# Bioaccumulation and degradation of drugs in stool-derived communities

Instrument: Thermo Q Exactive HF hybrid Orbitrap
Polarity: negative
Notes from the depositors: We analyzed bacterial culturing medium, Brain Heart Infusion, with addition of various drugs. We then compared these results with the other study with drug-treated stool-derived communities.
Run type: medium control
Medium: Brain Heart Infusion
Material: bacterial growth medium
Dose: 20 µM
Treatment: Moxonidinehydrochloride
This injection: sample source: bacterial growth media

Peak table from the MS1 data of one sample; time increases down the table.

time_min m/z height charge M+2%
2.60 335.146 3.8e5 - -
2.60 327.118 3.5e5 - -
2.60 132.066 3.0e5 - -
2.60 343.199 2.8e5 - -
2.60 280.989 2.7e5 - -
2.60 190.928 2.0e5 - -
2.60 273.942 2.0e5 - -
2.61 447.192 1.1e6 1 -
2.61 188.093 9.0e5 - -
2.61 302.172 7.4e5 1 -
2.61 576.235 6.8e5 - -
2.61 104.034 3.7e5 - -
2.61 159.041 3.4e5 - -
2.61 129.103 3.0e5 - -
2.61 405.029 2.2e5 - -
2.61 457.231 1.8e5 - -
2.61 312.119 1.4e5 - -
2.62 286.105 3.7e5 - -
2.62 371.194 1.8e5 - -
2.62 431.142 8.1e5 - -
2.62 475.205 5.4e5 - -
2.62 185.056 5.4e5 - -
2.62 351.105 5.4e5 - -
2.62 329.060 4.7e5 - -
2.62 407.168 3.1e5 - -
2.62 283.055 2.6e5 - -
2.62 64.783 2.4e5 - -
2.62 64.782 2.4e5 - -
2.62 399.273 2.3e5 - -
2.62 373.123 2.2e5 - -
2.62 314.993 2.0e5 - -
2.62 153.066 1.9e5 - -
2.62 274.131 1.8e5 - -
2.62 289.937 1.5e5 - -
2.62 395.167 1.5e5 - -
2.63 433.194 3.8e5 - -
2.63 854.428 3.5e5 - -
2.63 576.271 3.4e5 - -
2.63 301.130 2.7e5 - -
2.63 376.136 2.6e5 - -
2.63 174.012 1.9e5 - -
2.63 245.078 1.7e5 - -
2.64 275.071 6.1e5 - -
2.64 331.113 5.3e5 - -
2.64 217.179 2.8e5 - -
2.64 277.123 2.4e5 - -
2.64 187.072 2.4e5 - -
2.64 395.131 6.7e5 - -
2.64 242.126 4.1e5 - -
2.64 435.246 4.0e5 - -
2.65 235.076 1.5e6 - -
2.65 412.220 1.3e6 - -
2.65 315.093 1.0e6 - -
2.65 436.157 8.7e5 - -
2.65 355.199 5.2e5 - -
2.65 439.194 3.2e5 - -
2.65 310.097 2.9e5 - -
2.65 202.072 2.7e5 - -
2.65 372.139 2.6e5 - -
2.65 302.562 2.2e5 - -
2.65 364.199 1.9e5 - -
2.65 398.205 1.7e5 - -
2.66 229.047 9.5e5 - -
2.66 281.114 8.4e5 - -
2.66 438.210 8.3e5 - -
2.66 156.066 7.9e5 - -
2.66 387.061 6.4e5 - -
2.66 131.034 5.3e5 - -
2.66 171.040 3.4e5 - -
2.66 223.028 2.9e5 - -
2.66 215.115 2.7e5 - -
2.66 217.083 2.7e5 - -
2.66 247.044 2.7e5 - -
2.66 510.231 2.3e5 - -
2.66 365.157 1.9e5 - -
2.66 278.981 1.1e6 - -
2.66 316.115 9.8e5 - -
2.66 348.124 8.5e5 1 -
2.66 329.183 7.6e5 - -
2.66 209.066 7.4e5 - -
2.66 354.141 6.2e5 - -
2.66 454.205 3.9e5 - -
2.66 175.024 3.7e5 - -
2.66 431.215 3.1e5 - -
2.66 410.179 2.5e5 - -
2.66 89.780 2.4e5 - -
2.66 276.073 2.1e5 - -
2.66 218.103 2.0e5 - -
2.67 230.067 1.4e6 - -
2.67 504.148 1.3e6 - -
2.67 525.232 1.2e6 - -
2.67 279.099 1.1e6 - -
2.67 410.131 1.1e6 - -
2.67 424.194 1.0e6 1 -
2.67 187.941 1.0e6 - -
2.67 227.104 1.0e6 - -
2.67 278.125 9.4e5 - -
2.67 196.072 9.1e5 - -
2.67 129.019 9.0e5 - -
2.67 626.299 8.8e5 1 -
